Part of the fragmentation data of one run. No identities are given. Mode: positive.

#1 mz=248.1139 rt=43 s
83.1126 : 15, 84.9599 : 123, 124.0860 : 15, 174.9005 : 88, 192.9111 : 142, 210.9213 : 95,
215.0809 : 30, 220.9050 : 28, 224.9266 : 25, 230.1033 : 179, 248.1143 : 999

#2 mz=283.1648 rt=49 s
55.0549 : 69, 70.8829 : 55, 83.0608 : 70, 84.0144 : 63, 92.0568 : 66, 114.0474 : 62,
130.0903 : 62, 147.9982 : 63, 183.1137 : 101, 226.8952 : 122, 283.1649 : 999

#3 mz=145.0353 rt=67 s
72.0812 : 137, 84.9599 : 694, 85.9635 : 63, 97.0082 : 63, 98.0605 : 31, 102.9704 : 129,
112.1126 : 31, 121.9664 : 209, 122.0193 : 999

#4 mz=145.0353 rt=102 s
72.0812 : 63, 84.9599 : 709, 85.9633 : 32, 97.0080 : 56, 100.1123 : 31, 102.9703 : 102,
121.9661 : 140, 122.0193 : 999

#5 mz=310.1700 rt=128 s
84.0816 : 91, 120.9246 : 66, 197.0899 : 421, 211.0540 : 159, 217.0219 : 68, 223.0181 : 91,
310.1741 : 999

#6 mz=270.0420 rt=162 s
95.0860 : 31, 135.0804 : 39, 179.1070 : 35, 197.1178 : 74, 211.0051 : 46, 229.0164 : 113,
247.0265 : 999

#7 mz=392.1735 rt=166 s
72.0804 : 48, 86.0965 : 241, 145.0708 : 51, 173.0959 : 78, 211.1479 : 265, 229.1583 : 436,
235.2950 : 57, 247.1698 : 999, 247.2812 : 57, 248.1717 : 91, 257.1537 : 73, 275.1634 : 99,
293.1755 : 352

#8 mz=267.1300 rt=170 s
157.1010 : 30, 161.0963 : 45, 165.1023 : 999, 166.1060 : 37, 183.1132 : 113, 207.0982 : 147,
207.1163 : 561, 225.1238 : 320, 249.1117 : 127

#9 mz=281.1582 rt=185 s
74.9236 : 42, 112.0761 : 82, 221.1266 : 999, 281.1576 : 723

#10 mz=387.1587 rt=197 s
55.0547 : 33, 96.0558 : 142, 126.0913 : 38, 180.1020 : 999, 181.1054 : 52, 221.1372 : 33

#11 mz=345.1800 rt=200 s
105.0698 : 42, 107.0853 : 35, 121.1016 : 39, 144.1018 : 40, 178.0848 : 36, 188.0663 : 39,
190.0840 : 299, 202.0837 : 73, 281.0690 : 234, 299.0806 : 52, 327.1679 : 999, 327.2036 : 44,
328.1712 : 47, 345.1772 : 782

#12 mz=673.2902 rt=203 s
285.1597 : 71, 343.1655 : 361, 344.1733 : 999, 345.1780 : 108, 673.2917 : 92

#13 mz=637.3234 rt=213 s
343.1658 : 352, 344.1732 : 999, 345.1774 : 104, 469.2605 : 40, 512.2377 : 44, 637.3271 : 93

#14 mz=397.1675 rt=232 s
121.1013 : 82, 147.0807 : 118, 161.0964 : 138, 175.1120 : 85, 251.1800 : 112, 254.1668 : 136,
258.1125 : 94, 269.1899 : 826, 270.1941 : 81, 272.1283 : 317, 297.1839 : 87, 315.1956 : 999,
316.1990 : 120, 397.1631 : 149

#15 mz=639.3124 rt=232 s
212.0660 : 612, 224.0661 : 891, 345.1553 : 999, 346.1584 : 107, 389.1452 : 476, 390.1489 : 50,
470.2389 : 167, 514.2291 : 380, 515.2352 : 51, 639.3141 : 75

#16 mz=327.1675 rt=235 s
81.0698 : 21, 93.0700 : 23, 95.0856 : 21, 107.0859 : 21, 121.1011 : 22, 147.0658 : 41,
148.0730 : 20, 159.1173 : 57, 171.1165 : 20, 202.0840 : 539, 203.0869 : 51, 253.1943 : 92,
309.2202 : 50, 327.1682 : 999

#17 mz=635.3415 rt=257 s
148.0733 : 178, 202.0839 : 404, 204.0632 : 153, 206.0791 : 209, 327.1680 : 131, 331.1627 : 999,
332.1670 : 76

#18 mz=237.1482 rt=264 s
81.0701 : 73, 95.0855 : 86, 101.0232 : 71, 121.0649 : 57, 135.0804 : 108, 159.1169 : 332,
173.1321 : 74, 177.1277 : 301, 181.0861 : 439, 181.1017 : 259, 191.1430 : 356, 219.1390 : 110,
221.1329 : 78, 237.1451 : 999

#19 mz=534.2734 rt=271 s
207.1324 : 69, 344.2234 : 264, 362.2331 : 979, 411.2193 : 92, 429.2327 : 458, 433.7740 : 104,
447.2411 : 977, 448.2472 : 138, 458.0025 : 77, 465.2527 : 999, 466.2547 : 94, 483.2617 : 105,
493.2466 : 273, 511.2596 : 453

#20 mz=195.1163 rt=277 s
58.0656 : 189, 71.9522 : 513, 72.9373 : 153, 81.0701 : 38, 93.0700 : 31, 112.9785 : 195,
113.9637 : 999, 130.9891 : 222, 131.9744 : 458, 135.0440 : 607, 135.1169 : 31, 136.0475 : 82,
195.1173 : 629

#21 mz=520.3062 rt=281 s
97.8558 : 64, 121.0284 : 122, 152.8433 : 64, 382.3544 : 78, 383.1519 : 140, 453.2604 : 128,
520.3035 : 999

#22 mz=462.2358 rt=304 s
75.0268 : 113, 81.0703 : 33, 92.0533 : 27, 146.0580 : 158, 149.0969 : 43, 216.0633 : 198,
255.2150 : 26, 269.1624 : 412, 269.1884 : 29, 281.1639 : 29, 309.1580 : 117, 337.1523 : 398,
338.1556 : 32, 462.2366 : 999

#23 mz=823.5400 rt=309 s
59.9547 : 53, 91.9111 : 101, 199.8508 : 56, 265.2427 : 72, 431.2466 : 617, 449.2580 : 999

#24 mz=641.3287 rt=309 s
212.0660 : 365, 224.0661 : 999, 225.0697 : 55, 315.1676 : 186, 337.1500 : 618, 338.1528 : 59,
349.1501 : 101

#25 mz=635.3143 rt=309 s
180.1023 : 48, 224.0595 : 211, 242.0703 : 74, 331.1361 : 196, 343.1430 : 107, 349.1439 : 999,
350.1459 : 85, 367.1549 : 273, 368.1551 : 38, 385.1440 : 64, 456.2196 : 82, 510.2269 : 136,
635.3142 : 38

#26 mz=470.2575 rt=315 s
80.9480 : 41, 109.1009 : 33, 171.1381 : 328, 180.1021 : 68, 429.2311 : 305, 430.2362 : 47,
447.2420 : 999, 448.2458 : 167

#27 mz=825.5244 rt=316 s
413.2673 : 172, 435.2485 : 999, 436.2525 : 118

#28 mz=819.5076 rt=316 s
428.8871 : 33, 429.2291 : 263, 431.9164 : 31, 447.2418 : 999, 448.2454 : 173, 719.2626 : 34

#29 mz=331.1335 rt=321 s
147.1178 : 32, 193.1220 : 36, 283.1306 : 999, 284.1344 : 112, 285.1848 : 38, 299.1995 : 40,
313.1793 : 30, 331.1342 : 524

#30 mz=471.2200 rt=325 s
80.9481 : 628, 413.2662 : 123, 435.2484 : 999, 436.2502 : 145, 447.2417 : 129, 448.2458 : 57,
465.2534 : 71, 466.2554 : 57

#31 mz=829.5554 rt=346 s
91.9140 : 35, 435.2503 : 141, 436.2555 : 123, 437.2641 : 999, 438.2676 : 156, 719.5231 : 36

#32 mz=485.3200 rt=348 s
107.0494 : 94, 130.9016 : 55, 165.0189 : 73, 195.0288 : 322, 234.1726 : 62, 285.0764 : 226,
297.0755 : 294, 379.1163 : 90, 382.4637 : 63, 391.1183 : 134, 441.3329 : 999, 442.3415 : 71,
445.2018 : 122, 485.3247 : 339

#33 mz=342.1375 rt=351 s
81.0701 : 32, 85.0648 : 35, 171.0326 : 49, 183.0329 : 35, 189.0434 : 296, 201.0433 : 82,
207.0536 : 31, 301.1106 : 224, 319.1219 : 999, 320.1252 : 76, 337.1324 : 187, 342.1386 : 84

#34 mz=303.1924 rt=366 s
50.9818 : 43, 54.8974 : 47, 60.0448 : 91, 81.0703 : 88, 109.1012 : 89, 150.8589 : 55,
151.9364 : 55, 254.2836 : 56, 303.1932 : 999

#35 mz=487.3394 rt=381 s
65.9071 : 45, 88.9521 : 54, 140.9523 : 53, 181.1428 : 53, 189.0528 : 110, 206.8375 : 59,
398.1556 : 62, 469.3252 : 63, 484.9792 : 62, 487.3326 : 999

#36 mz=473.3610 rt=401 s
64.9778 : 306, 81.0699 : 60, 123.0652 : 68, 128.0362 : 66, 139.0237 : 64, 151.0665 : 63,
152.0319 : 133, 200.9527 : 135, 265.8639 : 63, 315.8298 : 73, 473.3620 : 999

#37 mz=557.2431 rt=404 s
89.0597 : 50, 90.9767 : 284, 91.9121 : 47, 111.9781 : 50, 212.1766 : 40, 421.2697 : 999,
422.2740 : 58, 489.2545 : 196, 557.2476 : 59

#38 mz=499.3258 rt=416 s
51.9463 : 220, 63.9562 : 237, 90.9768 : 999, 128.9634 : 264, 151.1099 : 296, 158.9645 : 577,
226.9520 : 305, 442.3097 : 264

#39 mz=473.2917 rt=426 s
64.9778 : 443, 95.0858 : 75, 98.9198 : 54, 160.0157 : 66, 187.1118 : 999, 200.9529 : 262,
446.2333 : 74, 464.5079 : 89

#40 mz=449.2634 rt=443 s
78.9000 : 24, 152.0794 : 29, 175.1819 : 24, 216.1983 : 28, 230.9130 : 24, 270.2879 : 30,
272.2150 : 33, 299.1955 : 298, 300.1160 : 25, 378.3674 : 30, 428.1517 : 26, 449.2639 : 999

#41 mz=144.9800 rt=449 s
62.9295 : 190, 103.9556 : 117, 121.9662 : 999, 144.9823 : 56

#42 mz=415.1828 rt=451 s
90.9766 : 118, 347.1960 : 999, 348.1991 : 156

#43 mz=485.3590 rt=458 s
64.9779 : 127, 92.0770 : 58, 214.1989 : 66, 259.9530 : 66, 371.7321 : 82, 485.3615 : 999

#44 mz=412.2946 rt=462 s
80.9479 : 81, 82.9454 : 108, 90.9767 : 73, 95.0858 : 104, 109.1008 : 73, 113.0439 : 88,
123.1171 : 99, 133.1015 : 116, 147.1142 : 82, 169.9348 : 72, 172.0497 : 141, 183.8006 : 68,
210.2028 : 71, 412.2954 : 999

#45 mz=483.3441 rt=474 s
64.9777 : 61, 90.0401 : 28, 90.9768 : 33, 91.9096 : 31, 123.0417 : 33, 132.1452 : 26,
283.3142 : 30, 383.2923 : 839, 383.3378 : 37, 384.2943 : 120, 465.3360 : 43, 483.3446 : 999

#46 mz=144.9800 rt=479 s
62.9295 : 187, 103.9556 : 117, 121.9662 : 999, 144.9821 : 53

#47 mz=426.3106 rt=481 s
118.1029 : 61, 165.0294 : 66, 170.0856 : 70, 186.0651 : 120, 189.9993 : 69, 426.3094 : 999

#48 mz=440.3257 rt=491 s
62.9132 : 7, 90.9767 : 20, 97.9866 : 9, 123.1170 : 14, 144.0499 : 10, 158.0337 : 185,
302.3390 : 9, 305.2811 : 72, 315.1584 : 10, 319.8599 : 10, 440.3260 : 999

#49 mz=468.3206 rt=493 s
91.9111 : 17, 120.0031 : 11, 172.0493 : 101, 173.0573 : 16, 187.0377 : 15, 213.0892 : 15,
319.2607 : 192, 320.2660 : 14, 468.3210 : 999

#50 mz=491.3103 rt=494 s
82.9451 : 32, 90.9766 : 78, 91.9125 : 22, 141.0737 : 23, 256.2112 : 24, 341.2431 : 231,
342.2453 : 23, 491.3113 : 999

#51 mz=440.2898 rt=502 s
60.9563 : 30, 90.9768 : 146, 91.9117 : 33, 95.0353 : 34, 114.9093 : 34, 158.9643 : 56,
172.0495 : 63, 213.0881 : 35, 249.8691 : 36, 291.2286 : 265, 294.7196 : 37, 389.1636 : 34,
440.2877 : 999

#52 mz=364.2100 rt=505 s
251.0821 : 82, 252.0889 : 53, 253.0965 : 61, 265.0972 : 999, 266.1006 : 70, 364.2145 : 169

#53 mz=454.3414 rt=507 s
91.9108 : 11, 147.1161 : 7, 172.0496 : 140, 182.8948 : 8, 213.0881 : 17, 305.2812 : 93,
454.3420 : 999

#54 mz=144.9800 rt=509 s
62.9295 : 186, 103.9557 : 119, 121.9663 : 999, 144.9823 : 52

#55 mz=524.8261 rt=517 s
67.8908 : 49, 184.8891 : 999, 190.2304 : 56, 252.8770 : 582, 320.8645 : 308, 434.9524 : 67

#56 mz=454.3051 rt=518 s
91.9130 : 104, 130.1482 : 80, 186.0657 : 160, 291.2298 : 999

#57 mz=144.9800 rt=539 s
62.9295 : 187, 103.9556 : 111, 121.9662 : 999, 144.9822 : 59

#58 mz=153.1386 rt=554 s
51.0748 : 23, 79.9971 : 30, 88.0046 : 132, 89.0021 : 371, 97.0095 : 40, 98.0073 : 148,
100.0142 : 147, 101.0113 : 71, 112.0180 : 123, 117.9596 : 53, 120.9627 : 27, 135.9698 : 35,
140.9750 : 28, 153.1386 : 999

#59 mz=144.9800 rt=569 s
62.9295 : 180, 103.9555 : 129, 121.9661 : 999, 144.9821 : 52

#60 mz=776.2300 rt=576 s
73.0472 : 563, 91.0575 : 999, 149.0457 : 132, 167.0556 : 346, 223.0638 : 307, 225.0433 : 253,
281.0515 : 124, 285.0101 : 512, 299.0619 : 804, 355.0706 : 813, 356.0717 : 101, 359.0295 : 459,
371.1004 : 228, 429.0900 : 154

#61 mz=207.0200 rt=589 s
115.9642 : 999, 116.9719 : 44, 133.9748 : 299, 156.9911 : 53, 165.9914 : 48, 184.0018 : 124

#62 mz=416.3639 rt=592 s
117.8502 : 54, 150.0673 : 59, 151.0756 : 999, 177.0914 : 114, 177.8462 : 62, 191.1077 : 249,
213.0107 : 84, 382.0087 : 66, 405.2894 : 68, 416.3664 : 519

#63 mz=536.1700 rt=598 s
73.0471 : 134, 91.0575 : 255, 149.0450 : 197, 167.0555 : 409, 195.9708 : 92, 239.0951 : 84,
263.9591 : 94, 281.0515 : 156, 283.0307 : 69, 299.0614 : 999, 300.0621 : 133, 344.9759 : 138,
359.0290 : 89, 415.0369 : 88

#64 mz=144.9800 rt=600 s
62.9295 : 181, 103.9556 : 123, 121.9662 : 999, 144.9822 : 65

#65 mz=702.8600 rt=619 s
90.9767 : 588, 158.9642 : 676, 226.9518 : 999, 294.9370 : 65, 362.9264 : 96, 423.7485 : 48,
427.2387 : 52, 630.1818 : 53

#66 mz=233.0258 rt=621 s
72.9525 : 45, 87.9772 : 451, 104.0084 : 999, 105.0037 : 91, 130.9106 : 50, 147.0145 : 281,
152.0982 : 47

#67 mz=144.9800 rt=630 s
62.9295 : 189, 103.9556 : 122, 121.9663 : 999, 144.9823 : 60

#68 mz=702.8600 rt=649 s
90.9766 : 539, 158.9643 : 536, 226.9515 : 999, 258.8824 : 51

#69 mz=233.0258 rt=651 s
87.9771 : 621, 104.0084 : 999, 105.0034 : 81, 147.0145 : 246

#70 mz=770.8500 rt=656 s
56.9445 : 59, 90.9769 : 504, 93.0930 : 63, 158.9644 : 403, 226.9520 : 999, 345.7882 : 79,
391.9951 : 72, 470.3423 : 74, 480.9355 : 88, 549.4667 : 69, 714.8536 : 78

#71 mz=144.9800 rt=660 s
62.9295 : 187, 103.9556 : 117, 121.9662 : 999, 144.9822 : 64

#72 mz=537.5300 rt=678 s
100.8580 : 54, 114.0787 : 84, 281.2958 : 155, 282.2800 : 999, 299.3047 : 139, 502.5760 : 71

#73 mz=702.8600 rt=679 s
90.9768 : 804, 158.9640 : 582, 171.1332 : 44, 226.9517 : 999, 242.7832 : 50, 272.7935 : 43,
281.1216 : 44, 294.9381 : 62, 362.9284 : 89, 482.0321 : 47, 543.4312 : 47, 549.7020 : 47,
592.2648 : 46, 631.5624 : 47

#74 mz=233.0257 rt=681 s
62.9825 : 82, 87.9772 : 654, 104.0084 : 999, 105.0043 : 91, 135.1330 : 66, 147.0148 : 425,
156.8617 : 61, 180.9118 : 62

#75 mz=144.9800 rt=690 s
62.9295 : 201, 103.9557 : 127, 121.9663 : 999, 144.9823 : 64

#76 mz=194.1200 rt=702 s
58.0657 : 240, 135.0441 : 519, 140.0676 : 39, 194.1179 : 999

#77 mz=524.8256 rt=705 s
64.9778 : 75, 90.9766 : 79, 91.9116 : 87, 172.8912 : 49, 184.8891 : 999, 193.8631 : 47,
250.0405 : 48, 252.8769 : 769, 254.8873 : 54, 273.0371 : 50, 320.8669 : 428, 446.8165 : 51

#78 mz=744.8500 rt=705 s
64.9779 : 555, 200.9524 : 999, 226.9518 : 55, 336.9271 : 233, 404.9162 : 51

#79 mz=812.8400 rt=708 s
64.9779 : 489, 90.9768 : 116, 158.9640 : 99, 200.9524 : 999, 226.9519 : 75, 336.9269 : 223,
404.9153 : 56

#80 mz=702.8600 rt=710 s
90.9767 : 538, 91.9104 : 43, 158.9643 : 659, 226.9518 : 999, 226.9731 : 45, 362.9243 : 51

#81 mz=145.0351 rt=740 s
62.9295 : 77, 84.9599 : 256, 97.0076 : 60, 102.9706 : 41, 103.9553 : 55, 121.9662 : 431,
122.0192 : 999, 126.9551 : 33

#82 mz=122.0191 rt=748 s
56.9654 : 10, 60.9867 : 11, 62.9294 : 73, 78.9974 : 35, 84.9598 : 247, 85.9635 : 8,
88.0235 : 10, 97.0076 : 200, 99.0033 : 41, 102.9704 : 44, 104.0086 : 32, 120.0236 : 15,
122.0193 : 999

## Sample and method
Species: Rattus norvegicus
Instrument: Q Exactive
Preparation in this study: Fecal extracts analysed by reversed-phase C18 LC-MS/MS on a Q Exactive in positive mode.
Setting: chronic disruption of rhythms
Treatment: prebiotic diet
Material: feces
Study: ONR Primary - Rat - fecal
Keywords: ONR, Stool, metabolomics, sleep, GNPS
